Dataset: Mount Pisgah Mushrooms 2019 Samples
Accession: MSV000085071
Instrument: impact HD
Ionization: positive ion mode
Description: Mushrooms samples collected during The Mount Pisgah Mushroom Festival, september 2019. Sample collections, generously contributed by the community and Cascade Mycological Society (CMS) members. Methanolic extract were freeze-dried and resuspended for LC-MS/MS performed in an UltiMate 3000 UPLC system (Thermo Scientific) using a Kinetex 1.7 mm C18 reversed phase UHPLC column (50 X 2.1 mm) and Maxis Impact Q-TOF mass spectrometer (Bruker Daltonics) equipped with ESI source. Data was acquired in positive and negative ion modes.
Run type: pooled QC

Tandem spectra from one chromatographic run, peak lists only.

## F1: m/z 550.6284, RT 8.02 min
550.627 : 9999, 123.020 : 469

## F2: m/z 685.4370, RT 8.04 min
685.438 : 9999, 683.271 : 428

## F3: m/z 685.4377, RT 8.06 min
685.436 : 9999, 683.636 : 597, 683.483 : 487, 208.876 : 425
195.081 : 536

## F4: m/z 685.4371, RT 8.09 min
685.438 : 9999, 311.136 : 454

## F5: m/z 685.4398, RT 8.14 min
685.437 : 9999, 683.644 : 415, 345.176 : 311, 137.037 : 325

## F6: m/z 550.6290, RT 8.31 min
550.625 : 9999, 549.344 : 568

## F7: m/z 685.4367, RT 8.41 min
685.573 : 142, 685.439 : 9999, 684.484 : 142

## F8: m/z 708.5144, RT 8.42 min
708.522 : 554, 666.453 : 388, 665.465 : 1456, 664.461 : 3711
663.453 : 5571, 609.399 : 1063, 608.394 : 5029, 607.394 : 9369
553.336 : 687, 552.326 : 3410, 551.327 : 9999, 496.267 : 2032
495.263 : 7612, 439.198 : 592, 293.166 : 366

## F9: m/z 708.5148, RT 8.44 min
665.463 : 716, 664.459 : 4206, 663.454 : 7406, 609.401 : 674
608.393 : 3310, 607.390 : 9999, 553.332 : 529, 552.328 : 3371
551.328 : 9706, 496.267 : 1587, 495.264 : 6171, 440.203 : 375
439.200 : 1357

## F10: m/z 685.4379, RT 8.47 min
685.562 : 72, 685.437 : 9999

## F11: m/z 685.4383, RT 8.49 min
685.438 : 9999

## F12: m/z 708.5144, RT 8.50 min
665.461 : 970, 664.457 : 3647, 663.456 : 8388, 609.399 : 1019
608.395 : 4157, 607.392 : 9999, 553.333 : 820, 552.330 : 3427
551.327 : 9564, 497.269 : 585, 496.267 : 2340, 495.263 : 7856
440.206 : 417, 439.200 : 1445

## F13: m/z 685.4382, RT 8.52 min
685.439 : 9999

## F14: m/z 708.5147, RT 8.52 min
665.462 : 760, 664.458 : 3327, 663.454 : 7865, 609.396 : 988
608.395 : 4128, 607.392 : 8969, 553.334 : 718, 552.331 : 3088
551.328 : 9999, 497.270 : 456, 496.268 : 2032, 495.264 : 7616
440.205 : 361, 439.200 : 1423

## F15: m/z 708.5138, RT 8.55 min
665.462 : 724, 664.456 : 3530, 663.454 : 6948, 609.396 : 1087
608.395 : 4343, 607.390 : 9247, 553.331 : 801, 552.330 : 4118
551.328 : 9999, 497.277 : 306, 496.267 : 3125, 495.263 : 8700
440.201 : 629, 439.199 : 1637

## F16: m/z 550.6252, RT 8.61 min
550.628 : 9999, 298.336 : 462

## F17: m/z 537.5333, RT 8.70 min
499.274 : 390, 299.293 : 2553, 283.271 : 1766, 282.267 : 9999
281.284 : 1786

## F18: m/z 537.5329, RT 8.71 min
499.269 : 303, 300.297 : 459, 299.294 : 2396, 283.270 : 2095
282.268 : 9999, 281.284 : 1820

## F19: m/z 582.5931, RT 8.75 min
538.534 : 643, 537.536 : 1561, 300.302 : 566, 299.295 : 5419
283.270 : 1221, 282.268 : 9999, 281.281 : 1996

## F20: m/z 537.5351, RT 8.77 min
499.266 : 368, 365.163 : 304, 300.297 : 413, 299.296 : 2220
284.269 : 417, 283.271 : 3603, 282.268 : 9999, 281.285 : 2047
264.255 : 372, 256.248 : 372

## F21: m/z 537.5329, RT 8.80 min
311.285 : 564, 300.304 : 726, 299.295 : 1445, 284.277 : 635
283.272 : 966, 282.267 : 9999, 281.279 : 1185, 256.259 : 592

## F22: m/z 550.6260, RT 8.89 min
550.629 : 9999

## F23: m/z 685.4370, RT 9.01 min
685.440 : 9999, 683.639 : 471, 251.110 : 264

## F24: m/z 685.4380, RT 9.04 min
685.436 : 9999, 683.632 : 206

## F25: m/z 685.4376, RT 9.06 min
685.437 : 9999, 683.640 : 523, 216.907 : 302

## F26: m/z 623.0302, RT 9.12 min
623.032 : 9999, 621.416 : 1641, 559.020 : 582, 558.014 : 2995
541.006 : 1204, 540.003 : 8094, 478.992 : 918, 477.986 : 2749
475.987 : 2111, 457.981 : 1053, 455.981 : 1663, 415.964 : 862
413.970 : 812, 393.963 : 2111, 331.941 : 722, 329.952 : 610
311.938 : 661, 216.906 : 711

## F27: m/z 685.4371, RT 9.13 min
685.439 : 9999, 683.617 : 451, 405.217 : 499, 344.846 : 492
226.937 : 806, 218.905 : 684, 216.905 : 929, 206.877 : 471
158.943 : 574, 80.921 : 492

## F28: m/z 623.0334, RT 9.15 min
623.033 : 9999, 558.015 : 2746, 541.004 : 1021, 540.007 : 8013
477.985 : 2740, 475.987 : 2335, 455.980 : 1179, 415.965 : 806
413.973 : 871, 393.964 : 1552, 353.953 : 689, 351.954 : 1131
290.915 : 584, 226.939 : 644, 216.910 : 725, 204.957 : 648
158.945 : 968, 125.967 : 612

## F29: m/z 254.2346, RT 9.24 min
254.236 : 2323, 214.086 : 489, 213.225 : 1340, 212.222 : 9999
210.205 : 654, 152.123 : 489, 150.044 : 475, 142.137 : 482
109.082 : 521, 97.075 : 469, 95.059 : 924, 83.060 : 726
69.042 : 1089

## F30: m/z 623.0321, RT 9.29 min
623.032 : 9999, 559.017 : 501, 558.018 : 2953, 541.008 : 859
540.005 : 9153, 477.986 : 3447, 475.990 : 1591, 457.981 : 476
455.983 : 1555, 416.958 : 476, 415.965 : 1155, 413.972 : 1245
393.962 : 1464, 351.952 : 685, 331.947 : 505, 329.950 : 471
289.933 : 496, 125.970 : 483

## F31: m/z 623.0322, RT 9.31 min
623.031 : 9999, 558.016 : 2140, 541.005 : 886, 540.004 : 7129
477.986 : 2778, 475.990 : 1545, 457.978 : 479, 455.986 : 1525
415.968 : 1311, 413.971 : 1102, 393.962 : 1080, 351.952 : 603
331.944 : 910, 287.937 : 353, 269.926 : 440

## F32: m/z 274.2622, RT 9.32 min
274.262 : 9999, 256.250 : 1440, 254.239 : 778, 127.957 : 357
106.061 : 942, 102.066 : 453, 88.048 : 1252

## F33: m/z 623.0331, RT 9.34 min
623.032 : 9999, 558.014 : 2932, 541.006 : 1046, 540.004 : 8135
477.985 : 2995, 475.990 : 1260, 455.982 : 1550, 415.968 : 1013
413.969 : 926, 393.963 : 1309, 351.951 : 554, 331.945 : 897
289.934 : 556

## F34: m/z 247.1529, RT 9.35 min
189.098 : 538, 161.953 : 538, 153.959 : 845, 148.064 : 1130
147.942 : 868, 147.067 : 592, 145.943 : 922, 135.947 : 3181
133.954 : 691, 125.067 : 630, 124.063 : 9999, 118.943 : 1437
117.935 : 861, 107.034 : 569, 102.068 : 561, 83.032 : 638

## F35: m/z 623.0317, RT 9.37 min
623.032 : 9999, 558.017 : 2371, 541.005 : 1022, 540.003 : 6888
478.980 : 392, 477.986 : 2367, 475.991 : 1174, 457.981 : 385
455.982 : 1205, 415.965 : 860, 413.971 : 857, 393.963 : 1524
373.954 : 337, 351.951 : 594, 331.945 : 633

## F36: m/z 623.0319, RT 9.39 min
623.032 : 9999, 558.016 : 2205, 541.009 : 1071, 540.004 : 8756
477.985 : 2612, 475.990 : 1650, 457.981 : 366, 455.984 : 1567
415.967 : 815, 413.972 : 937, 393.964 : 1736, 351.952 : 510
331.944 : 854, 290.919 : 389, 289.931 : 538, 269.924 : 423

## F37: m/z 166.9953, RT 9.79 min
138.941 : 424, 124.066 : 498, 121.059 : 485, 120.058 : 1149
103.030 : 1069, 91.028 : 627, 84.932 : 9999, 67.905 : 516

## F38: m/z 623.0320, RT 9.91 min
623.031 : 9999, 558.015 : 2557, 541.006 : 1015, 540.004 : 7984
477.986 : 2989, 475.989 : 1785, 457.978 : 447, 455.983 : 1563
415.967 : 1013, 413.972 : 1116, 393.963 : 1584, 351.952 : 565
331.944 : 987, 329.950 : 354, 289.931 : 583

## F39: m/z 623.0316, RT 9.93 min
623.031 : 9999, 559.020 : 375, 558.015 : 2553, 541.005 : 931
540.005 : 8084, 477.985 : 2793, 475.990 : 1794, 457.980 : 501
455.982 : 1743, 415.966 : 1115, 413.969 : 824, 393.963 : 1655
351.951 : 694, 331.944 : 666, 289.933 : 371

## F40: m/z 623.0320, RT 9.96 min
623.032 : 9999, 558.016 : 2420, 541.005 : 824, 540.004 : 8387
478.984 : 401, 477.986 : 3202, 475.989 : 1358, 457.980 : 514
455.985 : 1397, 415.964 : 897, 413.972 : 938, 393.964 : 1524
351.952 : 603, 333.941 : 363, 331.944 : 915, 125.968 : 372

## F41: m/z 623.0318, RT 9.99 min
623.032 : 9999, 558.016 : 2280, 541.008 : 814, 540.004 : 7398
477.986 : 2683, 475.990 : 1497, 457.979 : 403, 455.983 : 1405
415.965 : 960, 413.972 : 736, 393.964 : 1573, 373.958 : 445
351.951 : 600, 331.944 : 701, 290.918 : 399, 289.932 : 360

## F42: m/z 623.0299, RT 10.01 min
623.030 : 9999, 559.013 : 349, 558.015 : 2415, 541.006 : 947
540.003 : 7727, 477.984 : 2899, 475.988 : 1441, 457.978 : 461
455.982 : 1368, 415.968 : 1018, 413.969 : 1133, 393.963 : 1412
373.954 : 340, 353.946 : 507, 351.951 : 703, 331.945 : 904
289.932 : 429
